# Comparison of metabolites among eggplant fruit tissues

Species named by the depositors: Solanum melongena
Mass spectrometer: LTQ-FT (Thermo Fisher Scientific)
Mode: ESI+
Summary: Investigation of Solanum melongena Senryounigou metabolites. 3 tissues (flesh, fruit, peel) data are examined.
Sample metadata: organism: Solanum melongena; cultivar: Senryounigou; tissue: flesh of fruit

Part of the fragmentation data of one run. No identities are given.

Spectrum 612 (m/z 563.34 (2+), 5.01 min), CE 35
above 25% of base peak at m/z 553.57 534.09 533.36 400.56.
below 25% at m/z 858.51 857.58 856.52 554.52 535.06 532.22 531.41 484.55 475.90 475.08 441.11 433.07 432.24 307.29.

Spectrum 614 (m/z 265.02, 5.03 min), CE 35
above 25% of base peak at m/z 223.96.
below 25% at m/z 242.86 241.79 224.99.

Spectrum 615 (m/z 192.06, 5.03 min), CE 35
above 25% of base peak at m/z 151.00 150.00.
below 25% at m/z 151.94.

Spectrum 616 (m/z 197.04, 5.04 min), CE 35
above 25% of base peak at m/z 150.98.

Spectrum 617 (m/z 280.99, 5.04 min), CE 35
above 25% of base peak at m/z 239.90.
below 25% at m/z 257.57 240.96.

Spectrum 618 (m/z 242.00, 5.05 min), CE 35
above 25% of base peak at m/z 223.97.
below 25% at m/z 241.80 225.00 200.06.

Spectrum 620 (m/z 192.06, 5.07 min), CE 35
above 25% of base peak at m/z 151.04 150.00.
below 25% at m/z 152.06.

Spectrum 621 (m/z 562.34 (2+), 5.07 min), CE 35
above 25% of base peak at m/z 553.56 534.09 533.29 531.74 400.56.
below 25% at m/z 858.45 857.54 856.45 800.53 799.45 554.61 534.94 475.69 474.87 441.68 433.08 432.28 307.27.

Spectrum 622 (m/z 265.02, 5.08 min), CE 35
above 25% of base peak at m/z 224.00.
below 25% at m/z 242.96 241.90 225.03.

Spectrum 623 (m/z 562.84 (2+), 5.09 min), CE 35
above 25% of base peak at m/z 533.68.
below 25% at m/z 858.46 857.49 856.51 799.43 554.10 553.28 535.08 534.42 532.74 531.61 476.15 475.16 432.58 401.47 400.49 343.32 307.24.

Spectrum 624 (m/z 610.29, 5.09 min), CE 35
above 25% of base peak at m/z 449.33 448.26 397.26.
below 25% at m/z 592.37 578.38 577.35 450.35 436.18 399.30 398.31 395.29 368.30 366.36 365.36 348.39 236.19 195.15.

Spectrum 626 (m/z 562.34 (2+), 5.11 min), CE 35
above 25% of base peak at m/z 533.66.
below 25% at m/z 857.52 856.52 799.53 554.52 553.62 534.56 532.50 531.61 483.74 476.04 475.21 441.54 432.53 401.64 400.53 343.49 307.30.

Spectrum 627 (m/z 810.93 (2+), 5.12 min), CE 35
above 25% of base peak at m/z 1164.60 788.02 737.06 736.36 680.55 679.83 666.14.
below 25% at m/z 1222.72 1221.68 1166.67 1165.64 1065.59 994.60 794.01 793.29 738.00 727.58 722.62.

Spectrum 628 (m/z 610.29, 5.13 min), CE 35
above 25% of base peak at m/z 448.29 398.31 397.28.
below 25% at m/z 592.37 578.39 577.39 450.36 449.24 436.19 399.36 368.27 366.41 365.20 236.16 195.07 174.13.

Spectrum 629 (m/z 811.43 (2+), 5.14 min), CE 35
above 25% of base peak at m/z 736.64 680.05.
below 25% at m/z 1222.58 1221.65 1165.65 1164.57 1066.52 1065.54 994.57 794.27 793.39 788.17 737.68 723.21 722.51 681.04 666.64 665.92.

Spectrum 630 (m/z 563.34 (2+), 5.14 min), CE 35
above 25% of base peak at m/z 534.19 533.38.
below 25% at m/z 858.72 857.60 856.56 554.70 553.62 535.39 532.75 531.69 484.60 476.16 475.11 442.14 432.51 400.60 307.35 210.09.

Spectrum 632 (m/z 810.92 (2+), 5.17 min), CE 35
above 25% of base peak at m/z 1164.65 737.12 736.45 680.54 679.82 666.14.
below 25% at m/z 1222.62 1221.63 1166.59 1165.56 1065.53 994.49 793.24 788.17 738.02 727.65 723.65 722.61.

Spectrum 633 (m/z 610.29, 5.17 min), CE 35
above 25% of base peak at m/z 449.24 448.25 398.34 397.29.
below 25% at m/z 578.33 577.36 450.24 436.24 399.37 368.31 366.24 365.16 236.25 195.13 174.09.

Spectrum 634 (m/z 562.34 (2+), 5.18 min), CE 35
above 25% of base peak at m/z 534.11 533.40 475.08 400.54.
below 25% at m/z 858.49 857.51 856.46 799.59 553.64 534.99 532.70 531.81 484.03 476.21 441.51 432.44 371.39 307.28.

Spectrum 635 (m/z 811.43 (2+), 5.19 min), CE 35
above 25% of base peak at m/z 736.61 680.07.
below 25% at m/z 1222.58 1221.59 1166.60 1165.64 1164.58 1066.54 1065.56 793.56 789.06 788.21 737.59 727.94 723.50 722.68 681.05 666.15.

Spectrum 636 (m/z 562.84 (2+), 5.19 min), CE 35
above 25% of base peak at m/z 553.69 534.06 533.30 531.65.
below 25% at m/z 896.59 857.49 856.36 554.68 534.84 525.14 497.97 483.94 475.68 474.91 432.98 432.28 400.49 307.22.

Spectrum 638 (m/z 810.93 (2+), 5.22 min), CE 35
above 25% of base peak at m/z 736.63 680.18.
below 25% at m/z 1222.68 1221.62 1165.50 1164.55 1066.67 1065.57 994.46 793.39 789.06 788.09 737.61 723.73 722.63 681.52 666.15 308.31.

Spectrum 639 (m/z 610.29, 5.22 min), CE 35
above 25% of base peak at m/z 448.31 397.20.
below 25% at m/z 578.35 577.34 450.35 449.28 436.18 398.26 395.50 368.31 366.29 365.22 236.28 195.15 174.10.

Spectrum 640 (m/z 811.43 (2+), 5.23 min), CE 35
above 25% of base peak at m/z 1164.63 737.06 736.41 722.72 680.08 666.18.
below 25% at m/z 1222.58 1221.52 1165.65 1066.61 1065.56 994.54 794.03 793.22 789.15 788.08 727.88 680.96.

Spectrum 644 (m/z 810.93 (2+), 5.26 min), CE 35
above 25% of base peak at m/z 1164.54 737.10 736.38 680.09 666.08.
below 25% at m/z 1222.67 1221.73 1165.55 1065.52 994.55 793.31 788.56 787.83 727.70 723.64 722.71 680.99 667.00.

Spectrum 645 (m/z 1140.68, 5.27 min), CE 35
above 25% of base peak at m/z 1121.71 1082.63 1081.64.
below 25% at m/z 1123.70 1122.70 1111.58 1084.64 1083.63 1010.58.

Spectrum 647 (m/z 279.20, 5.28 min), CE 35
above 25% of base peak at m/z 133.12.
below 25% at m/z 204.95 147.09 116.16 115.15.

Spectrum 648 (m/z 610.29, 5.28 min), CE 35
above 25% of base peak at m/z 448.28 397.21.
below 25% at m/z 592.41 591.42 578.34 577.36 450.33 449.22 436.19 399.38 398.32 395.39 368.25 366.23 365.28 236.27 195.14.

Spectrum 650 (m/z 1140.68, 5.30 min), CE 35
above 25% of base peak at m/z 1122.70 1121.72 1082.61 1081.63.
below 25% at m/z 1123.64 1111.57 1084.75 1083.71 1053.69 1010.65.

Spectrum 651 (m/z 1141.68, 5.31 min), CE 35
above 25% of base peak at m/z 1121.71 1082.68 1081.67.
below 25% at m/z 1123.73 1122.73 1111.61 1084.75 1083.66 1053.63 1010.60.

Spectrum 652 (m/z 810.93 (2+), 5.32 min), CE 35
above 25% of base peak at m/z 1164.58 788.17 737.07 736.36 722.63 680.16 666.14.
below 25% at m/z 1221.70 1166.82 1165.65 1066.60 1065.59 994.58 793.30 727.76 723.38 680.98 308.44.

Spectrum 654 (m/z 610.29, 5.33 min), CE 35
above 25% of base peak at m/z 448.28 397.17.
below 25% at m/z 578.45 577.32 512.94 510.98 450.27 449.34 437.32 436.24 398.39 395.36 381.13 368.30 366.28 365.31 236.25 195.06.

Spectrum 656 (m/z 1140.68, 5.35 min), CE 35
above 25% of base peak at m/z 1121.71 1082.64 1081.63.
below 25% at m/z 1123.71 1122.70 1084.68 1083.64 1053.60 1011.59 1010.57.

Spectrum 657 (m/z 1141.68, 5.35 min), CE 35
above 25% of base peak at m/z 1121.70 1082.64 1081.65.
below 25% at m/z 1124.71 1123.72 1122.74 1084.67 1083.66 1010.64.

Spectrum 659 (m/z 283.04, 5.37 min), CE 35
above 25% of base peak at m/z 185.06.
below 25% at m/z 186.11 147.14.

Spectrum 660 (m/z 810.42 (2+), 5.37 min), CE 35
above 25% of base peak at m/z 737.19 736.39 680.06.
below 25% at m/z 1221.67 1165.58 1164.65 1065.70 788.97 787.85 738.05 733.65 728.52 727.54 722.40 681.15 667.16 666.50 665.88.

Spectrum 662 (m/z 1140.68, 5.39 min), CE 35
above 25% of base peak at m/z 1121.68 1082.64 1081.67.
below 25% at m/z 1123.76 1122.69 1084.77 1083.65 1054.51 1010.77.

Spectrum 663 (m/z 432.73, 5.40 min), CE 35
above 25% of base peak at m/z 386.79.

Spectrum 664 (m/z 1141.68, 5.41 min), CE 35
above 25% of base peak at m/z 1122.70 1121.66 1083.62 1082.64 1081.66.
below 25% at m/z 1124.68 1123.71 1111.61 1085.72 1084.62 1053.54 1011.69 1010.55.

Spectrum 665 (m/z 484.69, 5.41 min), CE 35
above 25% of base peak at m/z 348.80.
below 25% at m/z 212.89.

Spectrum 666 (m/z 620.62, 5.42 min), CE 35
above 25% of base peak at m/z 484.70.
below 25% at m/z 473.87 348.90.

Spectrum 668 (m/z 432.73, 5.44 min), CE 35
above 25% of base peak at m/z 386.83.

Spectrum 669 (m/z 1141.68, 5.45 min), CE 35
above 25% of base peak at m/z 1121.66 1082.67 1081.61.
below 25% at m/z 1123.64 1122.64 1084.71 1083.68 1053.61 1010.57.

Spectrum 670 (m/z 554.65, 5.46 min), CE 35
above 25% of base peak at m/z 470.64.
below 25% at m/z 512.74 468.70 386.80.

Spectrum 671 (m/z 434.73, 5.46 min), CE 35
above 25% of base peak at m/z 388.88.
below 25% at m/z 403.48 386.52 352.81 352.15 350.98 348.73 281.12 232.25 198.83 174.86.

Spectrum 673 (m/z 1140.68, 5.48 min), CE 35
above 25% of base peak at m/z 1121.69 1082.68 1081.62.
below 25% at m/z 1124.75 1123.63 1122.62 1111.57 1084.73 1083.68 1054.64 1053.62 1010.56 970.26.

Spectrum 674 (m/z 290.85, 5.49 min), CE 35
above 25% of base peak at m/z 206.92.

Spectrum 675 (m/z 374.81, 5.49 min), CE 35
above 25% of base peak at m/z 290.85.
below 25% at m/z 308.04.

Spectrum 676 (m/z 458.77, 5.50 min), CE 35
above 25% of base peak at m/z 374.61 290.79.
below 25% at m/z 206.91.

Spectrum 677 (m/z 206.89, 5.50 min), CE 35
above 25% of base peak at m/z 122.88.

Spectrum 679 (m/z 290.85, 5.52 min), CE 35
above 25% of base peak at m/z 206.83.
below 25% at m/z 123.02.

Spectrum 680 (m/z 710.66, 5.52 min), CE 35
above 25% of base peak at m/z 626.28 542.51 458.60.
below 25% at m/z 650.53 646.64 604.58 603.87 574.40 544.61 543.60 290.89.

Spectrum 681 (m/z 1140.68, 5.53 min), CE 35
above 25% of base peak at m/z 1121.60 1082.71 1081.69.
below 25% at m/z 1123.66 1122.66 1084.65 1083.71 1054.54 1053.65.

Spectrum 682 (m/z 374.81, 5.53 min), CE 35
above 25% of base peak at m/z 290.80.
below 25% at m/z 314.89 307.98.

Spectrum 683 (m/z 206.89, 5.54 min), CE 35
above 25% of base peak at m/z 122.98.

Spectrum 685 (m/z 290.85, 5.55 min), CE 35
above 25% of base peak at m/z 206.92.

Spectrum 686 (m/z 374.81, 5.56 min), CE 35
above 25% of base peak at m/z 290.81.
below 25% at m/z 314.98 308.09.

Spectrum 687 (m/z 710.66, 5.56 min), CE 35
above 25% of base peak at m/z 542.48 458.56.
below 25% at m/z 650.47 626.42 625.73 604.65 574.42 544.68 543.56 290.73.

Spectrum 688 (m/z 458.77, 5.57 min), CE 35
above 25% of base peak at m/z 290.82.
below 25% at m/z 374.65 206.91.

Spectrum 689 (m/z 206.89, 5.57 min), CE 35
above 25% of base peak at m/z 122.94.

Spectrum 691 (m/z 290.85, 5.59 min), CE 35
above 25% of base peak at m/z 206.88.
below 25% at m/z 123.03.

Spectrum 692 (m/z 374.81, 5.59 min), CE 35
above 25% of base peak at m/z 290.77.
below 25% at m/z 308.05.

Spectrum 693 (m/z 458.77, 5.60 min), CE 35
above 25% of base peak at m/z 290.82.
below 25% at m/z 374.65 206.98.

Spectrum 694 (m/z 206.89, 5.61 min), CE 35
above 25% of base peak at m/z 122.89.

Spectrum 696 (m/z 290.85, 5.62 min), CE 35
above 25% of base peak at m/z 206.90.

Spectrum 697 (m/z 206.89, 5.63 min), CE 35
above 25% of base peak at m/z 122.96.

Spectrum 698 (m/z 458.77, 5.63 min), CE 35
above 25% of base peak at m/z 290.79.
below 25% at m/z 374.64 206.99.

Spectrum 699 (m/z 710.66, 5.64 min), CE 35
above 25% of base peak at m/z 542.48 458.61.
below 25% at m/z 626.30 624.39 604.33 543.55 290.90.

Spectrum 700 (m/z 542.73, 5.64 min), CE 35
above 25% of base peak at m/z 458.57.
below 25% at m/z 459.54 374.71 290.79.

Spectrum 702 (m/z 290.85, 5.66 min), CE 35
above 25% of base peak at m/z 206.90.

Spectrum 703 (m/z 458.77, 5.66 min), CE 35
above 25% of base peak at m/z 290.82.
below 25% at m/z 374.67 206.93.

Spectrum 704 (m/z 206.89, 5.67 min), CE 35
above 25% of base peak at m/z 122.88.

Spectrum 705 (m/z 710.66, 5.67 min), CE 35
above 25% of base peak at m/z 626.33 624.72 542.45 458.56.
below 25% at m/z 674.78 673.70 672.66 665.49 664.50 663.72 662.65 636.98 623.46 540.55 498.73 290.86.

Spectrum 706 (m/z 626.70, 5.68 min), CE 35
above 25% of base peak at m/z 542.55.
below 25% at m/z 608.18 607.28 580.74 579.69 543.72 540.84 458.54 413.23.
